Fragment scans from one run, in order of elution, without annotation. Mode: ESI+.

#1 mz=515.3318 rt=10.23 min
119.0118:0.78  159.1312:0.68  175.9763:0.48  186.1425:0.90  274.2700:0.70  283.2197:0.55  319.0387:0.63  411.1552:0.68  416.3598:0.48  469.3053:0.60  512.3697:0.63  512.5064:0.75  513.3726:0.63  513.4426:0.73  513.4880:1.00.

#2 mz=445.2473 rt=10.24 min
357.1765:0.04  385.2119:0.07  399.2391:0.10  400.2245:0.05  442.2952:0.03  443.1834:0.06  443.3357:0.28  445.2415:1.00.

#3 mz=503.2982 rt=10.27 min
284.1589:0.32  285.1239:0.25  285.2236:0.39  290.2058:0.46  360.1817:0.37  387.2167:0.34  399.2079:0.30  399.2684:0.41  437.1945:0.27  457.2700:0.77  458.2833:0.25  459.2935:0.48  460.9508:0.25  497.8282:0.27  500.9313:0.24  501.3385:0.62  501.3713:1.00  501.5219:0.35.

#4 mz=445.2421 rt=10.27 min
139.0741:0.05  149.1061:0.06  279.1878:0.04  365.9007:0.06  378.9754:0.04  399.2413:0.09  401.9778:0.04  417.2892:0.05  443.2440:0.03  443.2889:0.03  443.3389:0.17  445.2416:1.00.

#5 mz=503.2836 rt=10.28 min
80.9484:0.02  87.0418:0.03  176.1164:0.04  177.1204:0.04  197.0586:0.03  216.1799:0.05  333.1586:0.03  399.2261:0.04  429.4108:0.03  447.2983:0.06  457.2794:0.13  464.1576:0.03  499.0735:0.03  500.4001:0.03  501.3106:0.04  501.3641:0.09  503.2824:1.00.

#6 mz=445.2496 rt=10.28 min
90.9754:0.23  173.0798:0.14  219.1746:0.12  221.7820:0.18  251.1597:0.25  295.1663:0.14  341.0296:0.20  341.1969:0.17  399.2446:0.18  400.2381:0.23  441.9640:0.19  443.2338:0.17  443.2968:0.72  443.3375:1.00  443.3781:0.16.

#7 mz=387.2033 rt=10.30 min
80.9523:0.08  341.1925:0.07  359.2149:0.04  385.2566:0.37  385.2979:0.08  387.1995:1.00.

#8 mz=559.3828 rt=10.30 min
83.0858:0.07  243.2881:0.04  262.1760:0.08  328.2962:0.10  330.2041:0.05  457.2712:0.12  469.3220:0.06  482.6588:0.04  499.3514:0.04  514.7431:0.04  515.3207:0.10  516.3343:0.04  519.2539:0.05  530.2237:0.07  556.3796:0.04  556.4327:0.05  557.3668:0.09  559.3817:1.00.

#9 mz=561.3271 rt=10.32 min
173.1504:0.04  181.1110:0.04  191.0356:0.04  271.2015:0.03  330.8395:0.03  350.0892:0.03  427.3004:0.05  437.2201:0.04  457.2741:0.07  469.3167:0.04  505.3313:0.03  515.3281:0.03  558.4272:0.05  559.0010:0.03  559.1546:0.03  559.3801:1.00  559.5081:0.21  561.3244:0.76.

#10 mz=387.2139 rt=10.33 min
168.0784:0.15  223.9597:0.34  229.0453:0.21  283.1602:0.13  319.0497:0.16  341.1982:0.91  385.1737:0.19  385.2165:0.22  385.2556:1.00.

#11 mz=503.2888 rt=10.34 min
102.1258:0.09  165.1259:0.08  167.0874:0.08  271.1401:0.09  353.2321:0.13  371.3432:0.09  432.9895:0.08  447.2603:0.08  457.2737:0.13  473.2550:0.07  488.5275:0.08  501.1518:0.14  501.2878:0.08  501.3349:0.36  501.3706:0.22  501.4324:0.09  501.4657:0.08  503.2821:1.00.

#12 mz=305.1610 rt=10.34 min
86.0375:0.05  229.1010:0.05  303.1371:0.12  303.3015:0.06  305.1570:1.00.

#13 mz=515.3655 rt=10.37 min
89.0617:0.44  237.1469:0.42  256.2693:0.32  427.2687:0.27  429.3918:0.31  457.3501:0.34  467.4039:0.40  469.3140:1.00  471.2957:0.34  477.8144:0.31  507.3423:0.40  512.3930:0.56  512.5092:0.29  513.0040:0.34  513.3367:0.79  513.3983:0.31.

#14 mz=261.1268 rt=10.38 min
90.9761:0.08  242.8599:0.06  261.1306:1.00.

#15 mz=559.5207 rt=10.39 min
87.0456:0.05  117.0890:0.07  125.0777:0.06  139.0736:0.06  149.1254:0.06  203.1219:0.05  226.9478:0.06  285.0066:0.06  344.0999:0.07  381.2058:0.04  512.4340:0.05  515.3245:0.18  520.7836:0.08  556.2928:0.06  556.4025:0.09  557.3743:0.27  557.4464:0.06  559.5204:1.00.

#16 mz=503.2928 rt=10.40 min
322.9826:0.61  399.2377:0.48  409.2926:0.50  415.2327:0.39  437.2581:0.54  447.2667:0.46  457.2666:0.48  458.2767:0.37  475.2812:0.39  479.8250:0.72  487.1785:0.43  500.3756:1.00  501.3435:0.96.

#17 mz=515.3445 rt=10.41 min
99.1154:0.63  133.0750:0.68  205.0056:0.63  210.1179:0.68  228.2304:0.80  241.9711:0.49  269.2552:0.98  281.0412:0.41  379.2711:0.41  427.2755:0.63  477.2059:0.39  512.4983:1.00.

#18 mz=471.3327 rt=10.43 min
134.1055:0.05  252.9164:0.05  327.3050:0.05  425.3236:0.05  469.2020:0.17  469.3191:0.17  469.3761:0.05  469.4229:0.06  471.3322:1.00.

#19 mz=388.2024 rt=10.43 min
211.1380:0.55  283.1424:0.55  283.2539:0.81  320.0011:0.71  325.3217:0.87  341.1968:1.00  373.2216:0.65  386.2510:0.55  386.3899:0.52.

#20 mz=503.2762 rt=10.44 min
110.0312:0.03  181.1192:0.03  230.9549:0.04  286.9872:0.03  305.2920:0.04  343.1653:0.04  353.1964:0.03  417.2200:0.04  457.2767:0.07  458.2787:0.05  501.3666:0.10  501.5168:0.05  503.2803:1.00.

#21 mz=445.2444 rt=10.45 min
117.0566:0.06  123.1134:0.06  215.1263:0.09  341.1691:0.06  341.1988:0.19  349.6771:0.08  353.2260:0.04  366.3667:0.06  377.9816:0.05  399.2246:0.04  400.2391:0.08  443.2986:0.39  443.3419:0.08  445.2391:1.00.

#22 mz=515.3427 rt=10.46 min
175.0681:0.91  256.2624:0.42  261.1495:0.36  261.2555:0.47  379.1523:0.53  381.3046:0.53  414.4272:0.56  462.0218:0.49  469.3267:0.71  481.8036:0.40  512.5060:1.00.

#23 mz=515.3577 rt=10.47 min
98.9835:0.05  171.1333:0.04  199.1264:0.07  214.1489:0.04  252.1436:0.04  287.3121:0.03  306.8862:0.04  326.1429:0.04  449.2031:0.04  481.9019:0.07  509.5725:0.03  513.3404:0.11  513.4706:0.03  515.3542:1.00.

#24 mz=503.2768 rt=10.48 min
117.0897:0.32  123.1134:0.39  132.9903:0.25  302.9695:0.24  325.3430:0.29  357.1912:0.29  365.1058:0.22  438.1958:0.31  444.9793:0.22  457.2779:0.72  458.2803:0.58  459.3444:0.29  475.3057:0.31  500.3580:0.24  501.3322:1.00.

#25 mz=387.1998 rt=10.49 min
123.1157:0.03  243.1756:0.04  341.1956:0.09  353.2804:0.05  371.0236:0.04  371.2339:0.06  385.2526:0.35  387.1999:1.00.

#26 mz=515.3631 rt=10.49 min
101.0627:0.03  133.1018:0.04  214.1206:0.03  241.0521:0.04  307.2459:0.06  311.2991:0.03  399.2136:0.03  471.3153:0.03  478.1931:0.09  510.3647:0.04  512.4852:0.03  512.9789:0.04  513.4971:0.03  515.3581:1.00.

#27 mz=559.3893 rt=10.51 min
87.0443:0.17  175.1244:0.06  253.1332:0.06  271.3253:0.08  484.4848:0.08  515.2625:0.07  515.3170:0.19  557.5244:0.07  559.3826:1.00.

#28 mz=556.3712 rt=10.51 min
87.0431:1.00  124.0859:0.44  145.0903:0.45  307.3429:0.37  371.2266:0.39  415.2249:0.42  442.1752:0.47  457.2710:0.39  469.2969:0.85  487.3419:0.52  497.4234:0.44  515.3271:0.52  534.0565:0.53  553.3083:0.82  553.3463:0.82  554.3177:0.45  554.4384:0.74  556.3770:0.77.

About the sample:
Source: Homo sapiens
Acquired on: maXis impact HD
Preparation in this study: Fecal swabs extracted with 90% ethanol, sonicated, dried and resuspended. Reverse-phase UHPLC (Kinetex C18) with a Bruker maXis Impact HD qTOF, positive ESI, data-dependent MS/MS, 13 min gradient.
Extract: 90% ethanol-water
Material: stool (fecal swab)
Method: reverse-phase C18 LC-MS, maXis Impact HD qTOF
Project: American Gut Phase 1 - Metabolomics
Tags: human, stool, fecal, metabolome
Repository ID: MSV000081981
